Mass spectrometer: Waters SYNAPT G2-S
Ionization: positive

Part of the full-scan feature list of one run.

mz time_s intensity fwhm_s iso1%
393.979 59 2.0e4 15 -
423.004 59 1.6e4 15 -
201.954 59 1.1e4 20 7
236.996 59 9.9e3 20 -
153.039 59 9.6e3 15 -
340.100 59 6.8e3 20 20
437.967 59 4.8e3 15 -
152.031 59 4.4e3 25 -
404.993 59 4.4e3 15 -
415.960 59 3.8e3 15 -
520.972 59 3.3e3 15 -
313.060 59 3.3e3 15 -
262.126 63 1.9e4 16 9
202.117 63 1.5e4 16 -
240.107 63 8.0e3 20 -
231.143 63 7.7e3 16 -
130.049 63 7.2e3 25 -
148.038 63 5.3e3 20 -
136.075 66 3.9e4 12 9
367.146 66 3.5e4 25 20
165.053 66 2.4e4 12 13
146.080 66 2.3e4 15 -
119.048 66 2.2e4 12 -
123.043 66 2.2e4 12 -
182.080 66 2.0e4 20 10
160.107 66 1.6e4 12 -
147.043 66 1.4e4 12 -
235.117 66 7.8e3 15 -
215.137 66 4.5e3 20 -
247.105 66 3.6e3 25 -
212.052 66 3.3e3 24 -
139.002 71 4.0e5 16 5
157.012 71 8.3e4 16 6
168.028 71 3.2e4 20 -
236.015 71 2.0e4 20 9
344.055 71 1.7e4 16 13
262.036 71 1.5e4 13 -
216.031 71 1.5e4 13 -
194.959 71 1.1e4 16 -
231.082 71 1.0e4 16 10
